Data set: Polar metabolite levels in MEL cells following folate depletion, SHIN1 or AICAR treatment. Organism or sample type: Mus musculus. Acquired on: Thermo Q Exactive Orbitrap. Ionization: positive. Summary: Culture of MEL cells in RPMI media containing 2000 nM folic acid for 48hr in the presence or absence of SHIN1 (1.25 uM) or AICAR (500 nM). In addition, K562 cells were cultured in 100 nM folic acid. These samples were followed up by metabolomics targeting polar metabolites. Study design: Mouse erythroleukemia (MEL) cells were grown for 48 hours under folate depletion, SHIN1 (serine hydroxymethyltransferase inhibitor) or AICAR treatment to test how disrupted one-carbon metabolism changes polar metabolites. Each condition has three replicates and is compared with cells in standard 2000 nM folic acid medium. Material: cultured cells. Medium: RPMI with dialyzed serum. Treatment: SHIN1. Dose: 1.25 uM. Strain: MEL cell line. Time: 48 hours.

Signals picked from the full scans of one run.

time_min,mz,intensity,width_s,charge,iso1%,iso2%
1.62,884.544,2.4e6,7,1,81,-
1.63,385.274,3.7e6,6,1,30,-
1.63,339.289,2.8e6,7,1,21,2
1.65,902.395,1.1e7,7,1,63,20
1.65,885.368,9.2e6,7,1,43,14
1.65,869.373,5.6e6,7,1,60,19
1.65,838.559,3.8e6,9,1,44,24
1.65,836.544,3.0e6,7,1,51,-
1.65,904.591,2.4e6,9,1,47,-
1.65,810.530,2.2e6,12,1,55,-
1.65,886.403,2.1e6,6,1,74,-
1.65,902.575,1.9e6,9,1,46,-
1.65,834.530,1.9e6,7,1,46,-
1.65,625.519,1.8e6,9,1,43,-
1.67,790.537,3.1e6,14,-,-,-
1.67,538.520,2.4e6,9,1,32,4
1.67,627.535,2.1e6,9,1,48,-
1.67,750.540,1.9e6,25,-,-,-
1.70,832.585,2.0e7,13,1,50,-
1.70,806.570,1.9e7,16,1,54,-
1.70,780.554,1.4e7,16,1,44,-
1.70,766.537,8.8e6,17,1,49,-
1.70,830.570,5.2e6,12,1,46,-
1.70,804.554,4.8e6,13,1,49,-
1.70,610.184,4.5e6,9,1,42,37
1.70,684.203,2.8e6,10,1,67,46
1.70,738.507,2.5e6,16,1,43,-
1.70,724.527,2.4e6,20,1,53,-
1.70,854.569,2.4e6,12,1,51,-
1.70,792.552,2.4e6,14,1,47,-
1.70,654.332,1.8e6,9,1,34,-
1.70,391.284,2.7e7,10,1,28,-
1.72,808.585,2.9e7,17,1,51,-
1.72,782.569,2.2e7,19,1,51,-
1.72,834.600,1.1e7,17,1,44,25
1.72,149.023,6.2e6,14,1,7,-
1.72,764.522,4.3e6,17,1,55,-
1.72,792.590,3.8e6,19,1,53,-
1.72,81.394,3.6e6,7,-,-,-
1.72,778.538,3.1e6,14,1,50,-
1.72,856.584,2.6e6,10,1,66,-
1.72,770.568,2.4e6,19,1,62,-
1.72,766.574,2.4e6,17,-,-,-
1.72,813.620,1.9e6,25,-,-,-
1.72,728.522,1.9e6,16,1,48,-
1.72,820.621,1.8e6,19,1,54,-
1.74,758.569,8.8e7,20,1,49,-
1.74,784.585,3.5e7,19,1,49,-
1.74,730.539,2.3e7,17,1,47,-
1.74,756.554,1.5e7,17,1,43,-
1.74,810.599,1.2e7,19,1,47,-
1.74,678.507,1.0e7,19,1,38,9
1.74,744.554,6.2e6,19,-,-,-
1.74,794.605,5.7e6,19,1,45,-
1.74,754.538,4.7e6,16,1,49,-
1.74,740.523,4.6e6,19,1,47,-
1.74,735.571,3.4e6,39,-,-,-
1.74,84.285,3.3e6,12,-,-,-
1.74,796.620,3.0e6,30,-,-,-
1.74,769.593,2.7e6,23,-,-,-
1.74,716.559,2.1e6,23,-,-,-
1.74,742.537,2.0e6,20,1,46,-
1.77,732.554,9.3e7,23,1,45,-
1.77,787.604,3.9e7,32,-,-,-
1.77,704.523,2.2e7,19,1,44,-
1.77,772.584,9.5e6,23,-,-,-
1.77,770.605,7.0e6,32,1,51,-
1.77,707.542,6.1e6,30,-,-,-
1.77,718.539,6.1e6,23,1,47,-
1.77,776.582,3.1e6,16,1,47,-
1.77,87.399,2.6e6,10,-,-,-
1.77,339.345,2.4e6,18,-,-,-
1.77,702.507,2.1e6,16,-,-,-
1.77,692.522,2.1e6,16,1,30,-
1.77,84.283,1.8e6,10,-,-,-
1.79,746.570,1.2e7,30,1,53,-
1.80,361.222,9.4e6,13,1,21,3
1.82,393.286,1.3e8,13,-,-,-
1.82,706.538,1.5e7,30,-,-,-
1.82,734.564,1.3e7,32,-,-,-
1.82,338.342,1.0e7,17,-,-,-
1.82,377.263,9.0e6,12,1,13,-
1.82,768.590,5.8e6,23,-,-,-
1.82,773.588,5.0e6,23,-,-,-
1.82,378.249,4.7e6,13,1,22,5
1.82,408.368,3.0e6,14,1,21,-
1.82,745.558,2.9e6,19,-,-,-
1.82,81.393,1.8e6,22,-,-,-
1.84,745.594,6.9e6,30,-,-,-
1.84,391.342,2.4e6,14,-,-,-
1.84,184.073,2.0e6,33,-,-,-
1.84,394.289,2.8e7,12,1,12,-
1.86,760.584,1.1e8,33,1,45,12
1.86,786.601,7.7e7,32,-,-,-
1.86,376.259,3.8e7,12,-,-,-
1.86,718.575,1.6e7,33,1,45,19
1.86,788.610,1.2e7,36,1,28,6
1.86,84.509,4.4e6,26,-,-,-
1.86,742.575,2.6e6,20,-,-,-
1.86,84.620,1.9e6,33,-,-,-
